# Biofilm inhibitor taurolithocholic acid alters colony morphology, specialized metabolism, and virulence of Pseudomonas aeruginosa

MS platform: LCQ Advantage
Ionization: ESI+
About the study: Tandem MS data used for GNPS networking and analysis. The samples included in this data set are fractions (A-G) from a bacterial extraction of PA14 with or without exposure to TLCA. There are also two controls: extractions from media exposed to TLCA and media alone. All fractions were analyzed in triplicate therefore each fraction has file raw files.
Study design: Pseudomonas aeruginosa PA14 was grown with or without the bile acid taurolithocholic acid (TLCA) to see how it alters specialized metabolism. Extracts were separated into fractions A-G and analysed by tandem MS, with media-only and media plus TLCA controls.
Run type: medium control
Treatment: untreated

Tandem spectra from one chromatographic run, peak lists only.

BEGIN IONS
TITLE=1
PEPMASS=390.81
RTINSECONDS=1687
112.55 7
148.87 100
162.96 2
166.58 55
180.64 5
259.52 3
260.41 20
278.60 97
END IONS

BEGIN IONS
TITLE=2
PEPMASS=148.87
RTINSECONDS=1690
72.65 2
104.84 6
105.48 2
116.42 16
121.80 2
129.51 1
130.59 2
132.53 1
134.60 3
146.84 3
148.85 100
END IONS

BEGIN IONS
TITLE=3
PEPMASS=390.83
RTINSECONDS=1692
112.46 4
148.84 100
162.85 2
166.59 49
180.64 5
259.91 14
260.59 12
278.63 84
END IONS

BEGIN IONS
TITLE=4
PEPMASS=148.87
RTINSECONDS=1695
58.31 2
85.71 4
102.71 4
103.58 5
104.90 2
116.40 18
120.71 4
129.32 7
130.58 11
134.12 3
148.85 100
END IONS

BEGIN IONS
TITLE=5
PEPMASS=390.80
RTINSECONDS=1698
112.52 6
148.85 100
166.64 51
180.78 2
260.29 20
278.59 78
END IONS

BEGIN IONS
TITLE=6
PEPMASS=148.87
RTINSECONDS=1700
72.46 8
105.17 1
105.80 1
129.73 2
130.72 3
131.70 2
148.77 100
END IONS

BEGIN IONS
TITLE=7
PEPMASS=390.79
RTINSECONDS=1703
112.56 6
148.87 100
162.93 3
166.64 61
180.41 3
260.35 21
277.44 2
278.64 80
END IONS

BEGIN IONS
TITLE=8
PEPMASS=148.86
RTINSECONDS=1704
104.96 3
120.47 5
122.89 3
130.75 4
148.83 100
END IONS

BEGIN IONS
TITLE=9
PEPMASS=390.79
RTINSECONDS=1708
112.64 4
148.86 100
162.89 3
166.65 53
259.56 2
260.42 18
278.63 80
END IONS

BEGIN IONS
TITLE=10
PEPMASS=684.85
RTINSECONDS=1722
239.37 2
284.58 3
340.94 4
354.78 9
358.36 18
359.31 9
428.73 100
429.73 47
444.90 5
666.56 3
682.95 4
684.75 2
END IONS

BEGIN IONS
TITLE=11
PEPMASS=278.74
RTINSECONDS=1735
148.71 44
164.88 11
166.66 52
194.90 7
203.22 3
204.54 100
208.98 12
209.84 3
220.22 5
231.68 3
233.03 7
242.62 9
247.50 19
250.71 4
260.71 14
261.38 3
262.00 5
278.92 7
END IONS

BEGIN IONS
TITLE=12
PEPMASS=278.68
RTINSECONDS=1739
122.75 7
140.70 5
148.87 30
166.67 33
198.70 5
200.47 5
204.49 100
207.24 15
233.83 7
251.05 5
257.13 2
260.04 4
260.86 39
278.99 44
END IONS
